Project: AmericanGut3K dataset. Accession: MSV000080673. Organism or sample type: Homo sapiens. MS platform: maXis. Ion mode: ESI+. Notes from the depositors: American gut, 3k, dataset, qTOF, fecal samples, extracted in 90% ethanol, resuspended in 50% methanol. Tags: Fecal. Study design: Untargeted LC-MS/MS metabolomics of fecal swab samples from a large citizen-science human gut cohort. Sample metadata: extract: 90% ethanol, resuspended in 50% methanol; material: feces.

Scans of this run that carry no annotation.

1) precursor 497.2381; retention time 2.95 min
m/z	intensité
437.236	11
438.239	2
495.242	100
497.241	12

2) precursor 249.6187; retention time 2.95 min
m/z	intensité
137.048	10
145.019	10
161.069	11
161.091	9
163.031	10
165.008	7
167.858	13
178.991	10
185.127	14
191.116	12
196.085	23
207.054	31
208.987	10
223.248	13
227.105	100
228.101	13
233.070	22
243.166	12

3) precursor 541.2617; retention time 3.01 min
m/z	intensité
117.086	2
129.100	2
137.059	2
156.074	1
171.143	1
177.076	1
183.091	1
185.105	2
206.113	1
219.080	2
224.135	1
229.057	2
287.134	2
298.142	2
313.083	1
321.123	1
325.227	2
326.049	1
336.968	2
339.204	2
345.134	2
356.997	2
372.157	2
377.204	2
393.283	2
396.175	1
409.062	2
410.973	1
414.249	2
430.080	2
441.953	2
490.927	2
521.174	2
538.293	1
539.266	3
541.262	100

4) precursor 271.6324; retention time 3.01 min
m/z	intensité
107.085	7
110.061	11
117.040	9
119.002	9
126.044	9
128.071	9
135.023	9
145.016	12
156.010	13
159.034	11
161.060	10
163.029	19
177.046	10
183.077	17
189.041	28
196.085	22
198.084	11
205.085	22
207.053	21
207.094	9
207.987	7
215.054	9
218.097	19
227.104	39
231.054	8
233.001	10
233.028	8
233.069	20
240.117	11
249.068	9
249.117	100
250.124	14
251.085	16
251.952	8
252.078	15
255.144	9

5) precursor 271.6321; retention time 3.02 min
m/z	intensité
92.053	7
100.991	9
108.044	26
136.969	10
139.048	13
142.028	11
156.008	13
163.024	18
163.062	12
166.979	12
172.088	9
174.069	10
182.070	12
189.045	61
190.048	10
194.182	8
196.091	16
196.245	13
201.125	10
204.081	14
205.091	19
207.057	27
218.145	15
224.939	9
225.025	10
227.101	29
230.051	9
233.071	22
243.743	10
247.019	8
247.086	10
249.119	100
251.080	26
259.088	9
263.112	12
268.830	9

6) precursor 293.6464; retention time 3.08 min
m/z	intensité
89.061	18
121.028	15
126.044	12
130.045	14
145.018	17
151.033	13
161.062	15
163.026	46
165.066	15
174.057	17
183.077	14
189.041	28
196.085	16
205.093	15
207.057	50
208.059	29
217.104	13
218.068	14
218.107	15
227.068	20
227.104	17
233.070	19
237.065	17
240.116	23
249.121	43
251.080	71
271.134	100
277.095	59
285.167	13

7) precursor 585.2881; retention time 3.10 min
m/z	intensité
525.286	16
526.290	4
583.293	100
585.292	35

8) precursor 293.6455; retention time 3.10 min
m/z	intensité
89.062	17
114.087	18
132.099	12
133.089	12
144.077	24
147.054	14
154.056	21
163.028	38
175.062	12
181.040	23
183.077	16
185.010	19
186.060	17
191.044	22
195.134	18
196.086	47
205.088	31
205.173	11
207.018	12
207.053	100
209.048	14
219.075	14
226.073	15
231.055	15
234.071	11
239.126	12
240.112	40
249.119	27
251.080	45
251.109	15
252.077	14
269.040	12
271.131	71
275.157	17
277.090	57
284.123	15

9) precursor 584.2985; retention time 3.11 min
m/z	intensité
327.985	2
328.168	2
353.187	2
414.960	2
525.288	52
526.294	19
527.285	3
584.297	100

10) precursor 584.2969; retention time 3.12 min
m/z	intensité
189.017	2
243.131	2
407.099	2
525.287	29
526.291	5
582.324	2
584.296	100

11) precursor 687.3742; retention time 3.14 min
m/z	intensité
123.061	7
165.091	7
188.075	5
190.961	11
209.030	5
241.054	5
253.033	8
259.074	9
268.088	8
291.029	5
297.157	6
335.074	7
357.681	6
379.016	5
389.076	5
392.011	6
394.924	7
401.158	9
417.101	6
449.034	7
459.247	6
461.075	6
478.183	10
486.550	5
497.957	7
525.119	8
555.815	8
585.052	6
591.364	6
622.009	6
664.333	5
672.962	9
684.351	5
684.419	7
685.334	5
687.379	100

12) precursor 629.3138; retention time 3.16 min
m/z	intensité
151.009	2
232.110	2
248.034	2
270.074	3
296.105	2
323.142	4
331.176	3
338.882	2
351.103	3
391.948	2
415.263	2
419.200	2
431.114	2
437.157	3
466.197	1
472.259	3
491.157	2
530.282	2
541.073	2
553.264	2
560.999	2
570.324	2
584.793	2
585.252	2
585.286	2
590.341	2
591.110	2
591.286	2
593.061	2
598.151	2
612.433	2
626.335	3
627.268	2
627.322	19
627.743	2
629.313	100

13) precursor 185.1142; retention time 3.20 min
m/z	intensité
84.959	5
117.980	6
125.096	5
145.105	7
145.935	12
157.070	8
163.098	11
163.938	5
181.934	5
185.114	100

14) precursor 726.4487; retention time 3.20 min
m/z	intensité
89.059	30
133.087	48
141.989	26
151.095	21
157.901	18
177.109	66
178.869	20
195.127	29
207.058	20
296.912	24
305.239	18
329.232	20
330.375	30
345.165	18
360.142	18
392.883	19
408.192	18
441.036	34
472.292	22
502.680	22
509.041	22
515.215	23
536.062	22
595.026	21
602.920	18
611.273	28
617.105	25
639.461	18
657.360	48
687.412	24
705.230	18
709.294	24
709.427	33
710.440	38
724.219	18
726.452	100

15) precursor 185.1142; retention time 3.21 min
m/z	intensité
95.086	5
114.124	7
124.089	9
133.058	5
145.102	7
160.971	6
163.114	8
163.944	6
172.053	8
181.127	12
185.114	100

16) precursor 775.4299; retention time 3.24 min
m/z	intensité
145.085	1
178.118	1
180.095	2
201.028	2
221.091	2
222.142	3
234.011	2
257.090	2
287.142	2
291.185	1
297.146	2
331.177	2
401.243	1
407.075	2
411.113	2
419.992	2
457.173	2
464.261	1
464.859	2
508.124	2
528.664	1
542.861	2
572.713	1
573.231	1
586.167	2
597.682	2
598.042	2
603.106	1
621.531	2
622.034	1
732.566	1
752.816	3
755.238	2
771.492	7
772.478	3
775.428	100

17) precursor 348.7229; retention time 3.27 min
m/z	intensité
80.055	33
87.044	5
89.059	100
90.061	16
102.067	13
111.074	12
117.093	9
124.082	16
133.085	92
144.070	16
146.095	16
155.099	11
158.140	9
161.070	5
162.079	5
166.094	10
175.095	5
176.190	5
177.112	48
188.100	11
199.128	8
203.065	6
210.117	6
217.095	5
221.138	22
296.186	5
305.170	6
309.197	11
312.101	5
325.969	5
340.220	9
347.166	5
347.208	5

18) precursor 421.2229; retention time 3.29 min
m/z	intensité
89.058	9
103.980	4
129.060	4
133.088	6
147.091	3
166.085	3
170.065	3
177.104	6
178.116	4
181.094	4
187.044	3
188.104	9
225.119	4
235.731	6
281.951	4
305.155	3
312.166	3
317.162	4
331.185	4
345.146	5
346.115	5
349.179	6
357.221	5
378.890	4
381.065	5
383.145	3
385.855	4
389.716	4
393.212	5
394.208	4
405.207	4
410.235	15
411.219	4
418.207	4
418.732	8
421.224	100

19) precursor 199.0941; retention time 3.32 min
m/z	intensité
84.083	12
114.968	4
128.955	5
132.877	4
135.945	2
144.977	4
152.093	3
153.954	3
157.998	3
163.114	4
192.984	4
199.094	100

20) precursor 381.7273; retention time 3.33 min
m/z	intensité
80.055	7
87.043	6
89.059	100
90.065	5
133.085	44
144.077	28
155.101	12
166.090	64
175.094	8
177.113	28
185.100	4
188.102	48
199.126	8
210.116	33
217.105	7
221.137	4
232.129	15
233.068	5
242.141	4
249.120	5
254.147	15
259.120	5
277.092	7
283.170	4
287.149	5
298.167	6
340.207	6
359.689	6
362.227	11
362.725	13
373.216	45
373.715	12
374.219	6

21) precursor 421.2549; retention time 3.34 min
m/z	intensité
80.054	5
87.045	4
89.059	100
133.086	79
145.084	7
151.101	6
155.101	7
159.118	5
161.126	4
163.096	4
177.110	44
178.117	4
183.117	11
188.100	5
189.114	8
207.129	6
208.100	5
223.126	5
233.071	5
236.151	5
242.042	4
245.071	5
250.048	5
269.144	5
314.801	5
321.140	4
327.199	6
339.201	5
359.177	6
363.092	6
370.168	6
378.153	4
380.381	5
382.121	5
399.741	5
415.263	8

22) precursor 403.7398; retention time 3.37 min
m/z	intensité
87.044	9
89.059	100
113.060	6
124.080	8
131.071	5
133.087	80
134.089	15
144.057	6
144.079	32
146.094	6
155.102	9
166.090	67
175.097	6
177.113	46
178.117	7
188.105	41
199.123	16
210.101	7
210.121	8
221.139	6
231.827	5
232.132	18
233.132	7
254.141	27
265.168	8
384.233	19
384.744	14
392.746	5
395.225	66
395.728	24
397.238	5
402.194	6

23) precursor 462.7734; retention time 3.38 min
m/z	intensité
89.059	100
101.058	18
127.161	16
133.085	59
177.113	37
201.112	14
216.118	21
258.158	11
261.134	23
265.160	13
295.119	13
296.178	11
314.900	11
338.028	15
358.212	13
361.070	18
368.124	11
387.181	11
393.209	28
399.242	18
401.223	11
405.209	12
407.219	12
409.182	21
410.256	14
417.004	14
423.233	11
437.234	13
441.841	11
443.275	35
449.233	13
450.248	17
451.794	13
454.258	71
454.767	34

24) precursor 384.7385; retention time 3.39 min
m/z	intensité
80.053	10
89.059	63
90.055	2
93.050	3
102.068	8
103.037	3
116.078	2
116.884	3
124.080	24
131.069	2
133.058	3
133.085	100
140.069	2
146.095	13
155.098	32
164.109	3
173.114	3
175.091	3
176.102	3
177.112	47
180.911	3
190.118	2
199.126	20
210.118	3
221.090	3
221.141	5
239.146	3
248.173	2
260.151	2
265.170	4
267.110	2
299.005	3
312.186	2
323.181	4
342.023	4
383.193	2

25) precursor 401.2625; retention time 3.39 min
m/z	intensité
89.059	100
93.908	12
102.067	11
103.036	12
133.085	53
144.078	44
147.064	13
151.062	11
166.091	41
177.111	64
188.111	23
199.134	15
200.134	12
208.139	11
210.118	67
217.112	11
221.138	26
222.144	19
232.137	17
233.069	16
251.081	13
265.168	19
306.161	13
318.127	10
319.117	10
331.088	10
348.743	14
351.716	11
353.210	11
362.218	20
378.002	11
384.238	69
385.251	17
389.197	10
395.225	20

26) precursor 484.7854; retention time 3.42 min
m/z	intensité
87.044	15
89.059	88
101.057	29
133.087	91
163.031	28
177.107	29
194.102	28
199.124	15
216.120	16
236.143	14
243.094	16
246.114	17
250.148	16
251.081	18
254.140	15
258.079	18
269.145	15
291.163	14
302.168	17
305.157	30
330.191	16
331.170	17
375.200	21
393.218	20
395.222	15
410.732	15
437.233	20
438.232	22
449.234	25
465.280	23
473.787	29
476.274	100
476.774	68
481.266	20
482.268	16
483.231	22

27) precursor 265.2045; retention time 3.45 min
m/z	intensité
84.083	2
84.962	2
107.082	2
112.114	6
131.088	3
133.066	2
134.101	3
149.130	2
158.002	3
161.132	2
167.104	2
168.921	3
171.117	2
172.990	4
176.825	3
198.134	3
198.160	8
200.098	3
205.160	4
206.172	7
207.162	20
208.160	3
214.169	3
215.180	4
219.073	2
235.176	47
243.096	2
244.181	34
245.186	4
252.182	2
253.196	3
256.198	6
260.918	3
265.203	100

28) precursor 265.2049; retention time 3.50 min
m/z	intensité
88.075	8
100.076	2
112.111	6
117.058	2
137.013	1
141.109	2
149.096	1
157.002	2
157.101	1
161.129	2
163.115	1
163.132	2
171.118	4
174.894	2
192.001	2
192.134	2
195.969	1
198.157	12
205.131	2
206.170	5
207.162	17
213.166	2
215.152	2
215.175	3
219.067	3
235.117	2
235.176	33
236.179	1
244.180	35
246.187	2
250.100	2
250.217	2
256.203	2
265.204	100

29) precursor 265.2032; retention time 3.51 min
m/z	intensité
88.075	2
109.064	1
112.107	1
113.119	2
121.099	1
141.114	1
145.104	1
156.083	1
156.139	1
160.114	1
171.119	1
189.130	1
192.080	1
192.146	2
198.157	4
199.163	2
205.164	2
207.167	6
208.168	2
213.164	2
214.169	1
215.175	4
223.175	3
226.162	1
234.865	1
235.175	20
236.173	2
241.083	2
243.044	1
244.182	31
245.185	3
246.183	1
256.201	5
265.205	100

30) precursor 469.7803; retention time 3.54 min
m/z	intensité
82.020	6
87.042	7
89.058	100
102.067	10
103.036	10
131.067	13
133.086	73
144.074	11
145.154	7
166.092	28
175.095	15
177.114	46
188.105	37
189.045	10
197.135	8
210.118	23
221.138	16
232.130	38
243.089	8
254.148	23
276.158	23
447.237	9
450.275	15
450.528	6
450.779	8
458.793	20
459.289	18
460.376	7
461.268	62
461.781	21
462.270	11
469.784	16

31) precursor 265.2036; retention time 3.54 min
m/z	intensité
88.077	4
89.061	1
109.100	1
112.111	4
119.086	1
120.987	1
121.981	2
126.094	2
130.822	2
133.091	2
136.111	2
151.001	2
153.005	2
167.082	2
172.115	2
191.872	3
192.143	2
198.155	6
205.169	2
206.172	3
207.163	9
208.169	2
209.165	2
214.172	2
217.055	2
235.177	39
236.178	4
244.023	2
244.178	39
245.188	3
254.194	1
255.115	2
256.193	2
265.204	100

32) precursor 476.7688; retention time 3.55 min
m/z	intensité
89.059	100
90.063	23
98.103	14
103.038	55
124.082	25
125.052	13
133.085	65
155.102	21
164.098	15
166.088	31
177.109	38
188.102	22
200.129	17
221.142	21
222.149	15
232.132	34
237.144	15
243.152	25
257.135	17
261.137	17
263.143	14
265.164	21
276.156	14
335.168	15
353.214	14
437.911	15
450.247	18
465.784	26
468.254	58
468.756	19
475.207	15

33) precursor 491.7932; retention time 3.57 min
m/z	intensité
80.054	7
87.041	7
89.059	100
131.068	10
133.086	85
134.089	11
144.075	23
166.089	34
177.112	69
178.116	11
188.103	39
199.127	19
210.117	23
221.140	20
232.137	19
254.145	33
265.165	11
276.157	19
295.690	8
298.173	9
320.183	9
472.292	21
480.806	24
481.303	7
483.279	46
483.783	27
484.283	14
491.792	26

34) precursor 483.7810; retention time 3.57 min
m/z	intensité
87.045	7
89.060	100
90.065	9
91.078	4
108.076	4
117.091	4
133.085	73
144.079	22
146.097	4
154.927	4
155.100	6
166.091	28
175.097	7
177.111	34
179.123	4
188.102	33
199.125	17
210.117	13
211.116	9
221.139	36
222.143	6
232.125	8
243.149	6
254.145	12
265.162	9
276.152	6
303.144	4
353.218	10
467.781	5
472.291	5
472.781	6
481.265	7
481.301	5

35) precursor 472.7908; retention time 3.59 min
m/z	intensité
80.053	7
83.009	4
87.042	15
89.059	40
102.069	20
103.040	6
124.079	17
133.085	100
144.079	4
146.096	6
155.101	28
168.110	9
175.097	5
177.112	56
178.125	4
187.007	5
190.118	4
191.096	6
193.049	10
199.123	11
201.107	5
212.082	4
213.102	4
221.140	15
222.147	5
223.140	5
237.073	5
243.157	5
267.132	3
271.031	5
309.197	3
347.135	4
390.037	4
413.725	4
433.283	4
464.260	4

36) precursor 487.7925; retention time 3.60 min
m/z	intensité
80.054	15
87.043	15
89.058	22
103.038	64
121.085	9
124.080	16
124.992	9
131.071	15
133.085	100
142.090	16
147.064	12
147.096	9
151.068	10
155.101	14
164.107	9
173.077	21
177.113	35
188.102	29
190.113	11
195.120	16
197.131	14
203.150	10
221.142	20
232.129	16
239.127	13
243.147	16
254.138	11
349.144	15
403.191	10
450.285	10
465.156	9
472.801	18
474.412	12
481.308	13
483.278	12
486.242	21

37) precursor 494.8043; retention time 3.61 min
m/z	intensité
80.053	8
87.043	9
89.059	89
90.065	3
91.065	3
102.068	19
117.089	8
124.081	13
133.085	100
146.096	10
149.027	3
155.099	42
164.106	6
166.078	4
168.106	7
177.112	52
178.117	4
185.036	3
188.099	3
189.153	5
193.048	8
199.126	20
200.127	3
217.119	5
219.120	3
221.136	21
243.149	3
244.160	3
265.163	4
289.161	3
309.196	3
327.199	3
333.702	3
475.218	5
486.134	3
487.796	5

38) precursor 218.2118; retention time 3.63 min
m/z	intensité
106.085	3
131.937	3
136.937	3
140.985	2
161.095	3
174.058	3
194.939	3
195.017	2
195.943	2
200.103	2
200.201	2
218.213	100

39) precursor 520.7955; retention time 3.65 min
m/z	intensité
80.056	9
89.060	53
103.040	38
121.089	8
133.085	100
144.077	9
147.062	26
155.101	8
173.075	9
176.057	10
177.112	43
187.092	10
193.051	17
203.076	17
217.098	13
221.139	19
233.071	12
239.152	10
243.144	11
252.163	9
317.711	9
319.859	9
368.238	8
415.710	10
477.744	9
509.795	10
510.300	10
512.282	17
512.790	12
518.266	12
520.790	22

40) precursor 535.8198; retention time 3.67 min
m/z	intensité
80.054	16
87.042	12
89.059	75
90.062	7
102.068	8
103.043	7
124.082	8
133.086	100
144.077	12
149.024	16
155.100	7
177.113	71
188.104	11
193.052	31
194.050	10
199.127	15
210.117	12
221.139	41
232.131	15
239.156	7
243.153	11
254.141	28
262.130	11
265.168	18
276.159	16
298.169	9
320.176	7
516.316	12
519.246	26
520.252	12
524.835	12
527.308	25
527.811	13
533.340	8
535.819	19
